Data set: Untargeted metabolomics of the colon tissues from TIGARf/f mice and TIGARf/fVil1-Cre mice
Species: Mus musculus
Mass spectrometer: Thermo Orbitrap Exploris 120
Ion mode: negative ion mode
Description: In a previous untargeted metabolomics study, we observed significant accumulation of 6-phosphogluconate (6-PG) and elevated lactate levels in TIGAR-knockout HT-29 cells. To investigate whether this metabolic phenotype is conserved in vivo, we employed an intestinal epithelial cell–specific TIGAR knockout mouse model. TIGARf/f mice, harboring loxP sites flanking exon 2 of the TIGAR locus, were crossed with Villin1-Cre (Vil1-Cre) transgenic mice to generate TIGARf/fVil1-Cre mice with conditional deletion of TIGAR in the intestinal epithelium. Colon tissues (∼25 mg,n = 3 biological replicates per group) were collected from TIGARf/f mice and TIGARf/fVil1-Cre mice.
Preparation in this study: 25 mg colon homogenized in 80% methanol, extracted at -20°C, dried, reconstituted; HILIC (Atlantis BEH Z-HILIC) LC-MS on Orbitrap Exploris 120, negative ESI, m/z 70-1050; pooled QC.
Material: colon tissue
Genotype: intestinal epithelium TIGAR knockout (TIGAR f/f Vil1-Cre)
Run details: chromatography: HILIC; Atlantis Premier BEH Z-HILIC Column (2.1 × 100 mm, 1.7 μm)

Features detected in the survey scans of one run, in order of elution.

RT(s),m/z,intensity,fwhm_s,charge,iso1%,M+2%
234,129.019,4.8e5,3,-,-,-
235,162.077,7.9e5,1,1,11,-
235,166.029,6.4e5,4,-,-,-
235,103.004,6.2e5,1,-,-,-
235,124.007,4.7e5,1,-,-,-
235,128.035,9.6e5,3,-,-,-
235,83.025,7.6e5,3,-,-,-
235,202.026,5.0e5,12,-,-,-
235,180.059,1.6e6,2,1,19,-
235,134.047,6.8e5,2,-,-,-
235,129.019,6.1e5,1,-,-,-
236,161.046,1.2e6,4,1,7,-
236,162.077,8.9e5,3,-,-,-
236,143.035,4.9e5,6,-,-,-
236,220.119,4.4e5,4,1,10,-
236,112.052,1.9e6,4,-,-,-
236,146.082,1.6e6,4,-,-,-
236,75.009,9.8e5,2,-,-,-
236,119.017,5.3e5,4,-,-,-
236,145.014,2.4e6,1,-,-,-
236,103.004,9.0e5,2,-,-,-
236,129.019,8.1e5,1,1,9,-
236,87.009,4.2e5,1,-,-,-
237,203.023,5.0e5,5,-,-,-
237,181.072,1.1e6,5,1,6,-
237,212.054,1.0e6,3,1,7,-
237,83.025,8.1e5,2,-,-,-
237,168.989,7.9e5,13,-,-,-
237,221.031,7.5e5,4,1,8,15
237,126.003,1.1e6,1,-,-,-
237,115.004,7.2e5,2,-,-,-
237,228.028,6.7e5,4,-,-,-
237,165.040,4.6e5,1,-,-,-
237,85.004,3.5e5,11,-,-,-
237,299.065,6.4e5,2,1,11,10
237,149.046,5.0e5,5,-,-,-
237,231.002,3.8e5,2,-,-,-
237,178.072,3.5e5,3,-,-,-
238,293.022,2.4e6,1,1,10,6
238,79.957,1.0e6,1,-,-,-
238,87.009,6.0e5,1,-,-,-
238,215.029,4.9e5,1,-,-,-
238,283.091,4.3e5,1,-,-,-
238,182.057,3.5e5,3,-,-,-
238,277.048,1.2e6,1,-,-,-
238,221.984,6.4e5,2,-,-,-
238,224.959,6.2e5,2,-,-,-
238,342.026,5.1e5,1,-,-,-
238,131.083,4.8e5,2,-,-,-
238,206.010,4.2e5,3,-,-,-
238,135.030,3.6e6,2,-,-,-
238,71.014,2.6e6,1,-,-,-
238,507.150,3.6e5,2,-,-,-
238,126.012,1.0e6,1,-,-,-
238,208.985,6.2e5,2,-,-,-
238,273.000,4.5e5,4,-,-,-
239,612.919,5.4e5,1,-,-,-
239,449.948,4.8e5,4,-,-,-
239,596.945,3.9e5,1,-,-,-
239,87.009,1.6e6,7,-,-,-
239,574.963,9.7e5,2,-,-,-
239,824.992,4.0e5,2,-,-,-
240,245.013,3.7e6,2,1,11,8
240,163.025,1.5e6,5,-,-,-
240,300.040,8.2e5,4,-,-,-
240,288.974,7.4e5,5,-,-,-
240,117.019,5.0e5,5,-,-,-
240,119.035,3.9e5,1,-,-,-
240,289.037,3.7e5,2,-,-,-
240,99.009,1.1e6,6,-,-,-
240,123.913,5.5e5,4,-,-,-
240,558.989,4.3e5,3,-,-,-
240,332.045,7.9e5,8,1,14,-
240,226.929,7.9e5,2,-,-,-
240,168.018,4.8e5,2,-,-,-
240,124.004,3.3e6,5,-,-,-
240,292.036,2.8e6,3,1,8,5
240,537.007,2.2e6,6,1,10,28
240,787.036,9.7e5,5,-,-,-
240,73.030,6.2e5,5,-,-,-
240,912.051,5.3e5,2,-,-,-
240,105.019,4.3e5,16,-,-,-
240,266.946,3.7e5,2,-,-,-
241,119.035,5.9e5,3,-,-,-
241,662.022,5.4e5,6,-,-,-
241,72.993,4.0e5,5,-,-,-
241,112.052,2.4e6,4,-,-,-
242,191.020,2.8e6,6,1,8,-
242,103.004,2.5e6,7,-,-,-
242,293.033,1.4e6,6,-,-,-
242,101.024,2.0e6,4,-,-,-
242,133.014,6.6e5,4,-,-,-
242,111.009,6.2e5,5,-,-,-
242,71.014,3.4e6,1,-,-,-
242,411.992,1.4e6,6,-,-,-
242,201.071,1.1e6,6,-,-,-
242,244.939,9.1e5,6,-,-,-
242,632.116,6.1e5,3,-,-,-
242,793.091,4.4e5,5,-,-,-
242,625.068,4.2e5,3,-,-,-
